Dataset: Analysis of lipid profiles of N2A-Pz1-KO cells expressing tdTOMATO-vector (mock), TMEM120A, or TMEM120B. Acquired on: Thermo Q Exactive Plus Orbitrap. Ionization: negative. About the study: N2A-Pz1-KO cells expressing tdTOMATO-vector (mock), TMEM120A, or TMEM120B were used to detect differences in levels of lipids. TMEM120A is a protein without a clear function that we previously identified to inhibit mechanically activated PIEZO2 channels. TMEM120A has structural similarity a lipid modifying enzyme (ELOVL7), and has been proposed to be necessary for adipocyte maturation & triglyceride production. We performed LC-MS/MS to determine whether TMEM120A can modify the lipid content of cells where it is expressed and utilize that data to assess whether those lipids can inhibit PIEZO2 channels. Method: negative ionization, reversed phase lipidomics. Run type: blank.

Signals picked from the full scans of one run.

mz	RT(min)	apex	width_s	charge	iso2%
383.0129	22.26	4.6e4	20	-	-
856.9748	22.26	4.0e4	5	-	-
334.0134	22.26	3.6e4	10	-	-
812.0545	22.26	3.0e4	8	-	-
253.0307	22.26	2.9e4	7	-	-
784.9864	22.26	2.3e4	5	-	-
514.9421	22.26	2.0e4	8	-	-
815.0196	22.26	1.9e4	4	-	-
610.9613	22.27	8.1e4	7	-	-
220.9908	22.27	7.1e4	8	-	-
648.0466	22.27	6.9e4	6	-	-
895.0222	22.27	5.8e4	10	-	-
378.9557	22.27	4.9e4	12	-	-
966.5236	22.27	3.7e4	4	-	-
758.0328	22.27	3.4e4	5	-	-
483.0015	22.27	3.0e4	9	-	-
662.0115	22.27	2.9e4	7	-	-
965.5197	22.27	2.8e4	8	-	-
588.0877	22.27	2.6e4	5	-	-
268.9327	22.27	2.5e4	4	-	-
544.9313	22.27	2.4e4	5	-	-
323.9718	22.27	2.3e4	4	-	-
523.2560	22.27	2.0e4	7	-	-
306.9814	22.28	8.6e4	8	-	-
269.0131	22.28	7.0e4	5	-	-
418.9742	22.28	4.8e4	5	-	-
417.0370	22.28	4.3e4	8	-	-
336.9711	22.28	3.5e4	4	-	-
500.9773	22.28	3.4e4	7	-	-
571.0265	22.28	3.1e4	23	-	-
416.0164	22.28	3.1e4	8	-	-
314.0521	22.28	2.8e4	6	-	-
597.0255	22.28	2.8e4	15	-	-
350.9357	22.28	2.6e4	6	-	-
596.9453	22.28	2.5e4	4	-	-
626.9351	22.28	2.3e4	4	-	-
943.5375	22.28	2.3e4	16	-	-
679.0302	22.28	2.1e4	8	-	-
432.9392	22.28	2.1e4	6	-	-
709.0232	22.29	8.4e4	14	-	-
650.0132	22.29	6.6e4	9	-	-
400.9987	22.29	6.1e4	5	-	-
489.0231	22.29	5.3e4	6	-	-
407.0199	22.29	5.0e4	7	-	-
351.0161	22.29	4.9e4	11	-	-
335.0337	22.29	4.1e4	10	-	-
921.0359	22.29	3.7e4	11	-	-
315.0486	22.29	3.6e4	7	-	-
499.0400	22.29	3.3e4	5	-	-
241.0695	22.29	3.2e4	6	-	-
553.9953	22.29	2.6e4	8	-	-
380.9254	22.29	2.6e4	5	-	-
788.5479	22.29	2.6e4	15	-	-
506.0845	22.29	2.6e4	5	-	-
220.0829	22.29	2.4e4	5	-	-
336.0081	22.29	2.4e4	5	-	-
305.1942	22.29	2.3e4	4	-	-
938.9754	22.29	2.2e4	5	-	-
342.0783	22.29	7.3e4	6	-	-
692.9656	22.29	5.6e4	9	-	-
396.9828	22.29	4.0e4	3	-	-
212.0906	22.29	3.4e4	7	-	-
298.9222	22.29	2.9e4	5	-	-
260.9664	22.29	2.9e4	3	-	-
695.0076	22.29	2.7e4	15	-	-
653.0294	22.29	2.4e4	6	-	-
735.0337	22.29	2.1e4	4	-	-
791.0273	22.30	5.8e4	13	-	-
233.0819	22.30	3.8e4	12	-	-
284.9907	22.30	3.6e4	5	-	-
236.9925	22.30	3.0e4	8	-	-
231.0875	22.30	2.9e4	13	-	-
760.9538	22.30	2.2e4	3	-	-
664.9838	22.31	3.4e4	8	-	-
314.9793	22.31	2.8e4	6	-	-
613.0037	22.32	2.8e4	20	-	-
232.0855	22.35	2.1e4	10	-	-
219.0277	22.37	7.8e4	14	-	-
262.0384	22.37	3.2e4	10	-	-
263.0348	22.38	2.1e4	13	-	-
217.0349	22.40	4.5e4	14	-	-
472.2660	22.40	2.2e4	17	-	-
471.7647	22.41	8.0e4	16	-	-
483.7648	22.41	6.0e4	14	-	-
941.5220	22.41	2.5e4	17	1	-
724.9972	22.41	2.1e4	13	-	-
669.0070	22.42	3.2e4	17	-	-
751.0133	22.42	2.0e4	18	-	-
457.2473	22.43	6.9e4	13	2	-
481.7489	22.43	2.4e4	9	-	-
456.2393	22.44	2.2e4	18	-	-
224.0236	22.45	5.4e4	4	-	-
560.9902	22.45	3.1e4	20	-	-
232.9757	22.46	8.3e4	6	-	-
338.1322	22.46	4.5e4	14	-	-
481.2472	22.46	4.1e4	12	-	-
642.9932	22.47	2.7e4	13	-	-
469.2474	22.47	1.9e4	12	-	-
587.0042	22.49	4.3e4	14	-	-
440.9378	22.50	2.2e4	25	-	-
478.0237	22.52	2.5e4	18	-	-
267.0523	22.52	1.9e4	23	-	-
339.1399	22.57	3.7e4	16	-	-
217.1046	22.57	2.8e4	8	-	-
483.0069	22.58	2.7e4	11	-	-
818.3111	22.58	1.9e4	29	-	-
785.0106	22.59	2.1e4	18	-	-
218.9992	22.60	8.6e4	8	-	-
217.0389	22.61	2.8e4	9	-	-
478.9868	22.61	4.4e4	29	-	-
358.9347	22.61	2.9e4	21	-	-
396.0205	22.61	2.7e4	27	-	-
254.9495	22.63	5.8e4	36	-	-
476.9844	22.63	3.3e4	12	-	-
522.9407	22.63	2.1e4	17	-	-
605.0243	22.64	2.8e4	17	-	-
208.9911	22.64	2.7e4	20	-	-
523.0211	22.65	4.6e4	24	-	-
343.0373	22.65	3.7e4	13	-	-
401.0035	22.65	2.6e4	16	-	-
319.0000	22.65	2.2e4	12	-	-
636.9759	22.65	1.9e4	17	-	-
361.0125	22.66	4.4e4	17	-	-
738.9766	22.66	2.6e4	25	-	-
203.0300	22.67	6.6e4	21	-	-
316.9790	22.67	3.4e4	20	-	-
574.9689	22.67	2.8e4	17	-	-
217.0391	22.67	2.8e4	9	-	-
599.0073	22.67	2.4e4	10	-	-
236.9925	22.67	8.5e4	34	1	-
232.0142	22.67	7.2e4	25	-	-
524.9830	22.67	3.0e4	33	-	-
540.0020	22.68	3.0e4	20	-	-
441.0181	22.69	7.0e4	23	-	-
696.9896	22.69	4.8e4	22	-	-
204.0265	22.69	3.3e4	20	-	-
778.9935	22.69	2.2e4	13	-	-
378.9854	22.70	3.8e4	26	-	-
314.0173	22.72	3.7e4	23	-	-
217.1050	22.73	4.2e4	9	-	-
517.0041	22.73	3.2e4	18	1	-
317.9769	22.73	2.1e4	15	-	-
258.9873	22.74	5.5e4	7	-	-
279.0189	22.75	2.5e4	28	-	-
614.9854	22.76	5.9e4	25	-	-
656.9726	22.76	2.9e4	33	-	-
360.0170	22.78	2.9e4	10	-	-
416.9808	22.78	2.6e4	26	-	-
532.9817	22.79	6.5e4	20	-	-
219.9777	22.79	2.8e4	56	-	-
457.9990	22.80	4.0e4	30	-	-
360.9768	22.80	3.7e4	25	-	-
221.9995	22.80	3.3e4	30	-	-
216.9013	22.80	4.1e4	8	-	-
247.0138	22.81	3.6e4	27	-	-
258.9873	22.82	8.6e4	7	-	-
286.0000	22.82	2.2e4	22	-	-
294.9540	22.83	3.1e4	9	-	-
217.0391	22.84	2.4e4	7	-	-
219.9993	22.85	2.8e4	29	-	-
217.1050	22.87	3.5e4	11	-	-
554.9723	22.87	2.2e4	25	-	-
254.9589	22.93	3.5e4	26	-	-
392.9652	22.93	1.9e4	25	-	-
244.9655	22.95	6.1e4	51	-	-
294.9540	22.98	3.6e4	9	-	-
212.9979	22.99	2.8e4	9	-	-
243.9730	23.02	2.0e4	11	-	-
217.1050	23.06	2.9e4	11	-	-
253.0127	23.07	2.2e4	2	-	-
218.9991	23.18	6.7e4	2	-	-
216.9012	23.18	2.6e4	10	-	-
212.9979	23.19	3.0e4	5	-	-
294.9541	23.20	4.6e4	19	-	-
241.9685	23.21	2.4e4	10	-	-
243.9727	23.21	1.9e4	3	-	-
212.9979	23.22	3.5e4	4	-	-
253.0129	23.24	2.7e4	12	-	-
218.9992	23.24	6.7e4	8	1	-
246.9681	23.25	2.0e4	9	-	-
217.1049	23.26	2.5e4	10	-	-
212.9979	23.28	3.1e4	13	-	-
216.9773	23.28	2.8e4	17	-	-
209.0049	23.29	1.9e4	32	-	-
243.9731	23.31	2.6e4	9	-	-
218.9992	23.34	6.7e4	4	-	-
216.9012	23.34	2.5e4	7	-	-
253.0129	23.36	2.8e4	9	-	-
294.9541	23.37	4.3e4	4	-	-
217.1047	23.39	2.5e4	10	-	-
243.9731	23.40	2.9e4	8	-	-
218.9992	23.50	6.6e4	12	-	-
241.9685	23.50	3.2e4	17	-	-
253.0128	23.51	2.8e4	4	-	-
243.9730	23.51	2.1e4	8	-	-
216.9772	23.52	2.9e4	7	-	-
296.9505	23.60	5.4e4	54	-	-
212.9979	23.60	3.6e4	9	-	-
217.1048	23.61	2.3e4	13	-	-
241.9685	23.62	3.5e4	10	-	-
